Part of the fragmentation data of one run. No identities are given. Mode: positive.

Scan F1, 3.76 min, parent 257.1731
83.078 13
117.026 7
150.103 9
167.032 10
178.055 17
181.948 8
194.124 11
218.027 14
223.046 9
257.171 100

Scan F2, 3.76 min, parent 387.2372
177.054 7
186.089 10
190.047 9
201.027 7
225.044 8
271.113 7
283.046 11
327.003 7
369.286 9
387.236 100

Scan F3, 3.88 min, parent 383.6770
98.055 6
163.043 7
188.102 6
279.143 9
287.123 6
304.132 6
359.699 6
369.679 10
374.671 8
383.676 100

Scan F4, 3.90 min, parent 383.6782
130.061 4
195.083 4
197.037 4
215.054 4
313.144 4
361.187 8
368.673 6
374.682 7
375.178 8
383.677 100

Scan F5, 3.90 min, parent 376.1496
89.057 10
130.063 25
140.067 7
155.000 6
157.033 7
167.112 7
217.044 7
221.088 6
230.071 7
376.148 100

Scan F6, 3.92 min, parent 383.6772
197.015 9
254.142 8
254.908 9
256.043 8
282.143 9
293.136 9
332.160 9
369.163 8
374.675 22
383.674 100

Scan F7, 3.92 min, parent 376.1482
130.063 37
172.064 7
177.051 7
218.110 6
265.096 7
280.081 9
293.121 12
311.700 8
325.120 6
376.148 100

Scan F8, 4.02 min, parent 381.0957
95.085 16
101.054 15
107.081 15
173.084 13
240.999 12
248.137 23
275.017 18
334.938 12
375.169 15
381.099 100

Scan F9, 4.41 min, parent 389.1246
169.011 11
214.055 10
223.035 10
260.992 8
304.910 8
313.076 14
322.901 8
329.024 9
359.077 77
389.127 100

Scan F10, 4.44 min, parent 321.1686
107.083 9
143.000 12
189.106 8
192.983 10
222.900 8
234.939 9
246.987 13
256.054 7
275.021 9
321.167 100

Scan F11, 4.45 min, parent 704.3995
213.163 15
290.192 21
306.143 14
460.220 22
472.250 15
492.285 21
676.408 20
686.392 46
687.388 29
704.404 100

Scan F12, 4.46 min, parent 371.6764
160.059 11
286.912 8
305.139 10
313.659 8
325.859 9
326.915 8
327.650 10
340.662 11
349.667 22
371.674 100

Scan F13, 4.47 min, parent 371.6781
163.080 9
228.927 12
235.770 8
262.126 8
302.955 11
328.152 10
345.086 8
349.664 16
350.021 11
371.676 100

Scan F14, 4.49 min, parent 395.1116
153.987 8
184.987 9
186.968 13
225.976 9
242.976 9
290.905 14
306.935 13
365.060 16
393.212 24
395.113 100

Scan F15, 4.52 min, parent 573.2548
89.062 12
195.955 11
223.050 14
318.040 13
369.048 11
371.662 17
438.242 16
491.819 15
526.491 11
573.251 100

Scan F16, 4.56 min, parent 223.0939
105.043 6
117.088 6
159.972 13
167.024 3
177.005 6
192.049 3
223.095 100

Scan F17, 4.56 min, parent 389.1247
211.018 6
229.961 5
241.068 5
316.057 6
341.061 12
342.086 6
344.049 6
359.080 50
374.092 15
389.129 100

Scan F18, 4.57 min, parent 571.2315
115.051 9
117.066 8
159.114 47
160.119 10
177.128 7
183.115 9
267.137 6
323.179 38
324.174 8
571.227 100

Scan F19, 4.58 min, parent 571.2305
81.029 5
131.083 6
147.052 6
159.115 18
305.151 4
323.135 5
323.175 15
526.495 6
569.288 5
571.229 100

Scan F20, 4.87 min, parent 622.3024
250.179 9
251.188 17
255.010 9
260.973 8
301.920 8
302.159 9
380.080 12
395.110 100
396.070 10
396.117 25

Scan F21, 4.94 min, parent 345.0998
155.106 9
284.065 17
285.085 12
301.032 9
312.068 11
313.073 34
314.068 9
330.079 26
343.116 20
345.100 100

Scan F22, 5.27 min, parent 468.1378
193.084 6
234.955 5
301.892 5
395.075 24
395.193 5
396.074 5
425.123 100
426.124 15
431.116 5
440.125 8

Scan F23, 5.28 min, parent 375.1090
257.027 5
300.934 5
315.088 5
327.054 18
328.052 6
331.030 7
345.059 49
360.085 5
373.259 28
375.112 100

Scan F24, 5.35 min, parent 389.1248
89.057 10
232.079 10
268.944 12
278.971 12
283.049 10
292.967 12
332.081 18
356.094 15
373.087 10
389.129 100

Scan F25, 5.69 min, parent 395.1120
319.144 5
325.183 6
335.041 8
349.098 4
365.064 29
367.052 5
372.988 4
380.095 7
381.103 8
395.114 100

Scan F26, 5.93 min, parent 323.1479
188.020 10
220.909 11
223.992 9
246.978 7
247.291 5
281.920 10
298.961 14
323.146 100

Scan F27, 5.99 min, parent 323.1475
130.992 14
207.050 9
211.966 9
213.971 10
215.106 9
223.049 9
254.983 13
259.206 9
321.300 10
323.149 100

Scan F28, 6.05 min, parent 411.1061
129.103 9
212.875 14
284.869 12
288.975 13
321.149 12
331.210 11
367.992 12
382.928 8
389.121 11
411.111 100

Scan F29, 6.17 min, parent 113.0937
75.002 10
90.946 17
93.017 23
95.082 27
108.955 11
113.093 100

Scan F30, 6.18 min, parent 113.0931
89.952 6
93.016 19
95.080 25
113.094 100

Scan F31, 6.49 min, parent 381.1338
87.035 14
142.920 9
218.893 11
249.165 9
256.991 13
344.773 13
348.976 13
352.921 11
354.952 12
381.135 100

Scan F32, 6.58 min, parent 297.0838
111.112 31
191.013 28
202.991 28
206.977 30
208.016 23
209.009 46
265.025 49
267.000 100
281.054 75
283.033 81

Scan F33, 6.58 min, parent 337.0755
112.987 12
209.035 9
209.106 8
226.044 7
244.067 6
263.017 11
299.076 6
301.051 6
312.863 6
337.075 100

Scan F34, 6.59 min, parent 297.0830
209.018 24
225.044 100
226.046 27
241.201 17
256.144 19
266.997 50
281.046 23
282.059 16
283.030 55
285.028 20

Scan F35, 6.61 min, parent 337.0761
151.977 9
184.996 10
195.050 7
233.057 7
263.010 11
265.135 9
267.009 8
269.998 7
278.975 7
337.077 100

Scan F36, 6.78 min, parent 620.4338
133.085 33
323.968 12
374.959 10
389.151 12
397.342 13
425.177 10
563.006 11
603.411 38
604.416 13
620.442 100

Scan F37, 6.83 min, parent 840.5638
133.085 24
177.109 9
221.147 9
283.999 11
300.907 9
708.742 9
717.478 16
823.534 10
824.515 9
840.566 100

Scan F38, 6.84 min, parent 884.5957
131.072 18
133.083 65
234.908 22
333.169 17
336.960 20
435.221 16
643.642 16
797.861 16
867.571 25
884.593 100

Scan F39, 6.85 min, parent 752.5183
133.095 28
178.136 15
217.176 14
261.164 16
265.161 13
320.951 13
377.182 14
673.189 16
742.941 14
752.520 100

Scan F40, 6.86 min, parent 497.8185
89.056 83
133.082 100
177.112 58
188.103 33
199.125 38
221.137 61
232.131 76
481.257 35
486.833 34
489.809 43

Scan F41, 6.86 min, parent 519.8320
89.056 55
133.085 70
177.111 100
221.142 56
232.130 39
254.144 43
276.156 81
508.829 32
509.345 31
511.314 60

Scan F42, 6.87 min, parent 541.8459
89.055 38
133.084 64
177.109 100
191.104 45
199.125 34
221.138 36
232.128 46
254.145 33
295.693 31
541.839 62

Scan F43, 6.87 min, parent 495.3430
89.056 37
113.129 19
133.083 37
283.172 26
337.238 20
415.259 30
481.233 19
487.331 18
489.312 32
493.318 100

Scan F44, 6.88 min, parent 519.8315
89.057 100
133.085 69
155.098 40
177.111 53
188.102 37
199.117 34
221.137 68
254.145 50
276.155 39
327.201 34

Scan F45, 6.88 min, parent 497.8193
89.057 100
124.078 55
133.083 76
177.107 48
199.126 57
230.155 67
250.019 49
255.905 52
326.190 52
497.812 52

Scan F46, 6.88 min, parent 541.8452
89.055 100
133.086 75
177.112 58
210.116 40
254.147 60
276.158 52
349.183 29
531.353 44
533.831 33
539.369 44

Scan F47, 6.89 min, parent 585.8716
133.081 100
177.112 55
199.128 42
210.112 26
254.153 24
370.726 25
437.244 25
481.261 28
577.868 30
582.375 50

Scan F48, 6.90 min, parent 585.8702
89.058 56
133.082 100
177.108 88
199.129 58
232.126 47
243.153 35
265.164 61
481.255 46
574.885 32
582.362 39

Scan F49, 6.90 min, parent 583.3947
89.056 29
133.081 48
188.105 16
295.689 26
337.238 15
339.726 15
525.295 17
525.317 21
577.345 24
581.363 100

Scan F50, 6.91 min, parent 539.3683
144.032 14
144.055 12
210.123 11
225.019 13
252.171 17
322.887 13
326.212 12
386.153 13
530.838 15
537.340 100

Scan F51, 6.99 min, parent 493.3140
89.055 21
188.094 12
305.193 14
347.963 15
360.213 12
450.874 14
462.533 12
468.027 13
491.323 17
493.319 100

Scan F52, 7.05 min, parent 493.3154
188.106 7
260.110 7
276.157 7
300.205 6
315.166 7
382.106 8
399.146 9
408.726 7
431.074 7
493.309 100

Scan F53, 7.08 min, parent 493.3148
220.935 8
233.184 8
261.896 7
291.137 8
317.695 7
376.054 7
427.927 7
467.841 7
473.270 7
493.315 100

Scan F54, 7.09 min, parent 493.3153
218.911 9
288.925 19
318.955 9
378.201 11
414.900 12
448.497 8
451.517 13
478.809 8
491.285 9
493.315 100

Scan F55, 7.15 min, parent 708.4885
89.056 21
133.081 17
149.101 10
219.012 8
298.674 8
317.169 11
358.875 8
691.473 20
692.465 13
708.490 100

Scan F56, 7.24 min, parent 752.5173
89.058 26
133.084 15
161.118 13
175.098 13
208.137 17
277.205 22
684.979 15
735.494 30
736.504 25
752.523 100

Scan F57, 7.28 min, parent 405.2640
175.977 9
177.055 9
281.113 12
284.950 6
287.987 10
292.130 9
319.120 6
333.852 10
403.203 12
405.266 100

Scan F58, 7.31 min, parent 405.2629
217.142 10
218.060 12
227.906 10
330.841 14
340.221 6
375.964 13
403.163 9
405.265 100

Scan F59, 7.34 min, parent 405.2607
188.085 6
189.203 9
203.032 7
233.929 9
268.944 5
281.903 7
322.810 6
379.046 8
403.241 23
405.265 100

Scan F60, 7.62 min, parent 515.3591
89.054 25
121.062 15
133.085 64
177.112 24
233.194 18
277.215 43
315.180 11
403.233 75
404.239 11
515.362 100

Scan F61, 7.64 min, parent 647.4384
89.053 28
133.084 22
175.094 17
177.113 25
209.118 14
221.141 16
233.189 16
277.221 31
535.325 14
647.441 100

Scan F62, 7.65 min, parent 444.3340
89.056 13
121.061 10
133.083 14
233.191 12
277.220 6
315.181 77
316.186 14
427.306 100
428.313 28
444.337 50

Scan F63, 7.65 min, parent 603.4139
87.040 21
89.056 46
133.083 66
177.112 51
221.139 30
233.192 42
277.216 46
321.254 31
491.292 31
603.415 100

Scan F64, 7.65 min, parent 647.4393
89.055 51
121.060 38
133.084 63
175.094 36
177.112 41
219.122 26
233.191 28
277.218 31
327.203 19
647.444 100

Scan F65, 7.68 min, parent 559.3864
89.056 27
121.062 21
133.084 45
177.109 26
209.117 24
233.190 57
277.217 48
321.244 32
447.258 36
559.391 100

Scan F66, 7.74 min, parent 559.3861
89.054 61
121.061 16
133.084 61
177.111 31
209.117 23
233.189 37
277.219 60
321.242 23
447.257 40
559.389 100

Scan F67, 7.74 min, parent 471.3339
89.055 39
133.083 53
165.089 53
177.088 18
177.111 19
271.158 37
277.219 19
359.210 100
360.208 34
471.334 100

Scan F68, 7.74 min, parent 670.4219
133.083 3
155.067 3
199.096 3
243.125 5
287.144 3
391.198 3
419.221 3
435.234 3
666.462 3
670.425 100

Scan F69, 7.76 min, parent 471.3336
107.075 14
121.061 37
133.086 45
165.091 16
233.192 24
271.153 20
277.225 14
359.208 99
360.215 53
471.337 100

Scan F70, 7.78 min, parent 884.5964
133.085 7
149.094 6
193.103 5
233.184 6
233.269 6
234.200 9
277.217 10
867.589 7
868.589 9
884.593 100

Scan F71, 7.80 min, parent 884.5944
87.050 11
89.054 28
107.068 8
121.061 12
233.190 20
365.278 8
435.189 9
608.848 10
817.463 10
884.595 100

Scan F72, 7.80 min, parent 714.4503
216.098 3
227.128 4
233.188 4
419.233 3
435.214 3
463.247 4
479.249 5
675.412 3
711.489 9
714.450 100

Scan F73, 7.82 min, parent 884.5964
89.056 16
119.044 11
133.077 11
179.125 14
193.128 13
211.135 11
233.189 26
277.216 15
868.589 17
884.595 100

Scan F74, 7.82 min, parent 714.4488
89.060 4
199.091 3
243.120 3
287.151 4
375.217 4
463.259 3
479.247 3
641.355 5
710.498 5
714.449 100

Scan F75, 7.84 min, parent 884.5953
121.060 16
147.085 15
165.091 13
177.112 14
217.172 11
233.190 17
277.224 20
395.221 11
868.570 13
884.592 100

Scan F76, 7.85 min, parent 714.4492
215.086 4
233.191 3
234.187 3
391.205 3
435.225 3
601.302 3
641.353 4
710.482 5
711.491 7
714.446 100

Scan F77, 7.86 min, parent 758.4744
243.121 4
277.226 4
287.148 6
391.191 5
523.266 4
685.376 4
737.487 5
754.494 6
755.492 4
758.475 100

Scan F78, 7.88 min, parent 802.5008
133.084 4
393.902 4
463.247 5
551.305 6
567.296 11
781.521 7
798.537 10
799.544 4
800.551 4
802.498 100

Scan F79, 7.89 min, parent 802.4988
155.069 5
199.093 6
259.124 6
260.890 4
262.111 6
316.182 5
507.290 6
784.444 5
798.547 7
802.499 100

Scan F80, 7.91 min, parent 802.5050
122.050 6
171.054 6
233.184 5
287.151 7
304.135 5
377.202 5
523.271 6
798.556 21
799.549 10
802.504 100

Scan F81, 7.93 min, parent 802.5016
87.037 7
375.200 7
463.261 5
523.285 5
551.312 4
699.212 4
727.722 4
783.536 4
798.544 11
802.500 100

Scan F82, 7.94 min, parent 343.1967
176.914 13
221.129 11
230.947 9
251.086 12
254.934 10
268.958 11
277.095 19
327.207 24
336.948 13
343.195 100

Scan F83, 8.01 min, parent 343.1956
200.889 10
207.042 10
207.087 8
234.111 8
268.956 8
274.976 13
321.178 13
327.206 15
343.198 100

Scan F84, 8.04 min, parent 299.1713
163.000 12
163.034 12
200.125 17
205.063 9
207.050 13
217.989 8
225.000 12
251.068 13
283.176 15
299.168 100

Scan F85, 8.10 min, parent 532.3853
89.056 15
121.062 13
133.085 16
165.089 17
233.191 17
277.212 13
403.233 18
515.358 63
516.364 14
532.389 100

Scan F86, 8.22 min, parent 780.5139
89.055 17
233.202 24
267.195 13
277.219 19
299.151 13
589.265 13
667.406 22
700.622 15
709.474 13
780.514 100

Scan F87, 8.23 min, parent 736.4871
121.061 15
133.087 9
147.077 15
233.191 27
259.211 7
273.095 6
277.222 11
321.249 8
670.409 6
736.481 100

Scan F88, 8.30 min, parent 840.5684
89.055 10
131.066 7
133.082 23
147.072 6
233.190 44
277.222 20
278.223 16
391.198 6
823.536 15
840.575 100

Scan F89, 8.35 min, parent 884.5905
87.040 9
165.093 9
173.985 11
277.220 16
419.241 9
450.877 9
823.564 9
867.603 13
868.575 19
884.599 100

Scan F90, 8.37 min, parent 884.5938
121.063 10
131.060 10
133.097 10
165.090 11
175.092 12
233.188 24
867.581 36
868.570 10
869.593 17
884.589 100

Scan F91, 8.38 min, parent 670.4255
243.117 6
255.987 3
285.005 3
331.170 3
339.940 3
379.234 2
419.234 4
597.327 4
666.483 3
670.423 100

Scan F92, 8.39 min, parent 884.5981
89.058 32
117.094 11
133.082 16
149.096 11
175.102 8
277.218 10
708.397 8
867.585 12
867.625 10
884.594 100

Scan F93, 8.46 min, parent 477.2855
133.084 8
232.141 6
277.216 7
287.158 6
411.225 8
459.282 7
467.296 8
467.801 12
474.351 15
477.285 100

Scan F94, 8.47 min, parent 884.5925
115.082 8
177.115 10
233.190 32
277.117 9
278.240 8
419.231 9
611.071 8
700.224 9
867.573 11
884.601 100

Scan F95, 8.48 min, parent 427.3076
121.058 26
133.083 32
205.159 15
206.958 15
233.187 27
271.150 29
272.857 15
315.181 100
408.345 24
427.307 21

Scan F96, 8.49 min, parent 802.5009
171.059 6
215.086 6
261.092 5
391.201 6
551.301 6
583.816 8
599.248 17
798.550 17
800.548 8
802.506 100

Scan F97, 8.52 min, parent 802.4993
127.037 5
303.140 5
359.198 5
416.263 5
523.275 5
567.286 4
568.298 4
798.539 11
799.546 9
802.503 100

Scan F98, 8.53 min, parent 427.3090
99.991 11
121.063 15
133.084 15
136.039 11
209.118 28
217.172 10
271.151 15
315.177 100
316.188 11
353.942 10

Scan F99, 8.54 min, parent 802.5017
111.040 5
139.032 4
375.193 5
523.271 13
729.412 5
782.531 5
798.556 8
799.553 7
800.538 5
802.504 100

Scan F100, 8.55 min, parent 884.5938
91.066 8
133.080 17
233.190 15
234.194 16
235.194 8
254.132 9
277.217 20
559.408 8
867.531 8
884.593 100

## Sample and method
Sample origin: Citrus sinensis
MS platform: maXis 4G
Extract: ethanol (100%)
Material: leaf
Data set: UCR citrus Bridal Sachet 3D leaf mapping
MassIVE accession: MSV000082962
